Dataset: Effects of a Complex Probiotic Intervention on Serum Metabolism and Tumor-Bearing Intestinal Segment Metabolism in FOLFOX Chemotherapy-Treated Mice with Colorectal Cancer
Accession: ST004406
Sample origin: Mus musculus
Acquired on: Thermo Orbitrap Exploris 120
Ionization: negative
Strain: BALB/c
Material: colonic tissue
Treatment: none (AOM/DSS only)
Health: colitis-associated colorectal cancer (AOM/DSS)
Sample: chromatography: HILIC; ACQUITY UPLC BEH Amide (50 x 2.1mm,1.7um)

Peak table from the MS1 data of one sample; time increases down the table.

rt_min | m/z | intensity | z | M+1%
3.46 | 764.936 | 9.2e4 | - | -
3.46 | 156.027 | 9.1e4 | - | -
3.46 | 553.957 | 9.0e4 | - | -
3.47 | 74.024 | 6.7e5 | - | -
3.47 | 472.002 | 2.9e5 | - | -
3.47 | 305.044 | 2.5e5 | - | -
3.47 | 232.093 | 2.3e5 | - | -
3.47 | 630.958 | 2.1e5 | - | -
3.47 | 577.969 | 2.1e5 | - | -
3.47 | 401.129 | 1.3e5 | - | -
3.47 | 453.953 | 1.3e5 | - | -
3.47 | 309.039 | 1.1e5 | - | -
3.47 | 654.919 | 9.7e4 | - | -
3.48 | 712.964 | 1.2e5 | - | -
3.48 | 532.927 | 1.1e5 | - | -
3.48 | 450.922 | 8.9e4 | - | -
3.48 | 361.064 | 8.8e4 | - | -
3.48 | 617.958 | 8.6e4 | - | -
3.49 | 590.966 | 4.6e5 | 1 | 17
3.49 | 508.963 | 4.2e5 | - | -
3.49 | 389.999 | 4.0e5 | - | -
3.49 | 447.033 | 3.7e5 | 1 | 26
3.49 | 495.964 | 2.6e5 | - | -
3.49 | 116.928 | 2.6e5 | - | -
3.49 | 203.028 | 2.3e5 | - | -
3.49 | 485.001 | 2.3e5 | - | -
3.49 | 635.001 | 1.8e5 | 1 | 56
3.49 | 545.013 | 1.7e5 | 1 | 22
3.49 | 511.995 | 1.5e5 | - | -
3.49 | 331.001 | 9.1e4 | - | -
3.49 | 187.035 | 8.8e4 | - | -
3.49 | 659.973 | 8.7e4 | - | -
3.50 | 150.030 | 1.0e6 | - | -
3.50 | 426.960 | 3.5e5 | 1 | 12
3.50 | 105.037 | 3.3e5 | - | -
3.50 | 194.905 | 3.2e5 | - | -
3.50 | 442.991 | 3.0e5 | 1 | 13
3.50 | 548.955 | 2.7e5 | - | -
3.50 | 529.036 | 2.6e5 | 1 | 30
3.50 | 347.989 | 2.4e5 | - | -
3.50 | 331.958 | 1.8e5 | - | -
3.50 | 200.053 | 1.7e5 | - | -
3.50 | 218.077 | 1.5e5 | - | -
3.50 | 696.930 | 1.5e5 | - | -
3.50 | 717.003 | 1.5e5 | 1 | 40
3.50 | 552.996 | 1.4e5 | - | -
3.50 | 568.974 | 1.2e5 | 1 | 34
3.50 | 554.006 | 1.1e5 | - | -
3.52 | 344.957 | 3.4e5 | - | -
3.52 | 429.992 | 2.9e5 | - | -
3.52 | 413.960 | 2.2e5 | - | -
3.52 | 273.120 | 2.0e5 | - | -
3.52 | 384.949 | 1.7e5 | - | -
3.52 | 650.977 | 1.5e5 | - | -
3.52 | 302.947 | 1.2e5 | - | -
3.52 | 248.998 | 1.2e5 | - | -
3.52 | 446.963 | 9.9e4 | - | -
3.52 | 732.980 | 9.2e4 | - | -
3.53 | 360.988 | 2.6e5 | - | -
3.53 | 364.960 | 1.3e5 | - | -
3.53 | 148.970 | 1.3e5 | - | -
3.53 | 320.055 | 1.2e5 | - | -
3.53 | 225.994 | 1.1e5 | - | -
3.53 | 627.016 | 1.0e5 | - | -
3.54 | 225.064 | 4.3e5 | - | -
3.54 | 299.100 | 4.3e5 | - | -
3.54 | 637.078 | 1.2e5 | - | -
3.54 | 743.043 | 1.1e5 | - | -
3.54 | 683.021 | 8.8e4 | - | -
3.55 | 391.070 | 4.8e5 | 1 | 12
3.55 | 249.046 | 4.3e5 | 1 | 7
3.55 | 473.073 | 4.0e5 | 1 | 16
3.55 | 167.043 | 4.0e5 | - | -
3.55 | 413.052 | 3.9e5 | - | -
3.55 | 309.067 | 3.5e5 | - | -
3.55 | 495.055 | 3.1e5 | - | -
3.55 | 555.076 | 2.1e5 | - | -
3.55 | 579.037 | 2.0e5 | 1 | 23
3.55 | 661.039 | 1.8e5 | 1 | 22
3.55 | 577.057 | 1.6e5 | - | -
3.55 | 497.034 | 1.5e5 | - | -
3.55 | 371.041 | 1.2e5 | - | -
3.55 | 429.025 | 1.1e5 | - | -
3.55 | 601.018 | 9.8e4 | - | -
3.55 | 476.047 | 9.7e4 | - | -
3.55 | 347.022 | 9.6e4 | - | -
3.55 | 511.028 | 8.1e4 | - | -
3.56 | 346.053 | 2.8e5 | - | -
3.56 | 102.056 | 2.2e5 | - | -
3.56 | 307.997 | 1.2e5 | - | -
3.56 | 511.938 | 8.2e4 | - | -
3.57 | 99.008 | 6.2e5 | - | -
3.57 | 142.998 | 4.4e5 | - | -
3.57 | 245.113 | 2.7e5 | - | -
3.57 | 282.957 | 1.3e5 | - | -
3.57 | 111.008 | 1.1e5 | - | -
3.57 | 320.996 | 8.2e4 | - | -
3.59 | 365.030 | 3.8e5 | - | -
3.59 | 262.954 | 3.2e5 | - | -
3.59 | 259.104 | 2.5e5 | - | -
3.59 | 299.005 | 2.4e5 | - | -
3.59 | 308.098 | 1.1e5 | - | -
3.59 | 162.939 | 9.4e4 | - | -
3.60 | 279.035 | 3.3e5 | - | -
3.60 | 381.008 | 2.7e5 | 1 | 12
3.60 | 463.010 | 2.4e5 | - | -
3.60 | 301.017 | 2.3e5 | - | -
3.60 | 154.947 | 1.9e5 | - | -
3.60 | 443.041 | 1.7e5 | - | -
3.60 | 361.038 | 1.7e5 | - | -
3.61 | 254.014 | 4.0e5 | - | -
3.61 | 145.050 | 2.9e5 | - | -
3.61 | 172.957 | 2.6e5 | - | -
3.61 | 188.067 | 1.2e5 | - | -
3.61 | 445.130 | 1.1e5 | - | -
3.62 | 189.012 | 3.8e5 | - | -
3.62 | 186.038 | 1.8e5 | - | -
3.62 | 241.011 | 1.4e5 | - | -
3.62 | 243.061 | 8.7e4 | - | -
3.63 | 231.098 | 3.0e5 | - | -
3.63 | 235.953 | 2.2e5 | - | -
3.63 | 244.166 | 1.3e5 | - | -
3.63 | 213.048 | 9.8e4 | - | -
3.63 | 220.944 | 9.5e4 | - | -
3.64 | 131.034 | 3.3e5 | - | -
3.64 | 139.037 | 2.3e5 | - | -
3.64 | 77.054 | 2.2e5 | - | -
3.64 | 205.009 | 2.0e5 | - | -
3.64 | 221.004 | 1.9e5 | - | -
3.64 | 287.011 | 1.9e5 | - | -
3.64 | 204.004 | 1.9e5 | - | -
3.64 | 286.007 | 1.8e5 | - | -
3.64 | 450.011 | 1.5e5 | - | -
3.64 | 369.015 | 1.4e5 | - | -
3.64 | 303.006 | 1.3e5 | - | -
3.64 | 383.983 | 1.3e5 | - | -
3.64 | 245.001 | 1.1e5 | - | -
3.64 | 465.985 | 9.8e4 | - | -
3.64 | 120.038 | 8.9e4 | - | -
3.64 | 366.032 | 8.9e4 | - | -
3.64 | 532.014 | 8.4e4 | - | -
3.64 | 260.975 | 8.2e4 | - | -
3.65 | 73.029 | 1.1e6 | - | -
3.65 | 283.028 | 4.4e5 | 1 | 24
3.65 | 495.168 | 3.5e5 | - | -
3.65 | 264.024 | 3.3e5 | - | -
3.65 | 368.009 | 2.8e5 | - | -
3.65 | 266.999 | 2.7e5 | - | -
3.65 | 76.039 | 2.3e5 | - | -
3.65 | 346.028 | 2.1e5 | - | -
3.65 | 404.103 | 1.8e5 | - | -
3.65 | 142.012 | 1.6e5 | - | -
3.65 | 216.023 | 1.6e5 | - | -
3.65 | 282.035 | 1.5e5 | - | -
3.65 | 120.029 | 1.2e5 | - | -
3.67 | 200.032 | 9.7e5 | - | -
3.67 | 161.045 | 9.5e5 | 1 | 7
3.67 | 325.001 | 1.9e5 | - | -
3.67 | 504.082 | 1.7e5 | - | -
3.67 | 362.084 | 1.7e5 | - | -
3.67 | 193.035 | 1.7e5 | - | -
3.67 | 164.011 | 1.2e5 | - | -
3.68 | 480.121 | 7.6e5 | - | -
3.68 | 284.098 | 7.3e5 | - | -
3.68 | 131.046 | 7.0e5 | - | -
3.68 | 325.124 | 6.7e5 | - | -
3.68 | 299.016 | 2.4e5 | - | -
3.68 | 311.108 | 1.4e5 | - | -
3.68 | 540.129 | 1.4e5 | - | -
3.68 | 267.024 | 1.2e5 | - | -
3.68 | 330.058 | 1.1e5 | - | -
3.68 | 556.105 | 9.4e4 | - | -
3.68 | 759.205 | 9.2e4 | - | -
3.68 | 127.051 | 9.1e4 | - | -
3.68 | 821.205 | 9.0e4 | - | -
3.68 | 232.045 | 8.6e4 | - | -
3.68 | 361.027 | 8.2e4 | - | -
3.69 | 595.199 | 9.8e5 | 1 | 21
3.69 | 657.198 | 9.5e5 | 1 | 37
3.69 | 914.300 | 6.2e5 | 1 | 51
3.69 | 318.095 | 5.7e5 | - | -
3.69 | 912.322 | 5.6e5 | 1 | 31
3.69 | 513.196 | 5.5e5 | - | -
3.69 | 576.192 | 5.4e5 | 1 | 21
3.69 | 414.092 | 4.6e5 | 1 | 13
3.69 | 575.196 | 4.5e5 | - | -
3.69 | 739.201 | 3.8e5 | 1 | 41
3.69 | 597.178 | 3.8e5 | - | -
3.69 | 400.097 | 3.6e5 | - | -
3.69 | 402.163 | 3.5e5 | - | -
3.69 | 256.095 | 3.5e5 | - | -
3.69 | 852.301 | 3.4e5 | - | -
3.69 | 338.097 | 3.4e5 | - | -
3.69 | 737.223 | 3.4e5 | - | -
3.69 | 197.021 | 3.3e5 | - | -
3.69 | 770.297 | 3.2e5 | - | -
3.69 | 677.202 | 3.0e5 | - | -
3.69 | 439.123 | 2.9e5 | 1 | 15
3.69 | 279.024 | 2.5e5 | - | -
3.69 | 679.180 | 2.2e5 | - | -
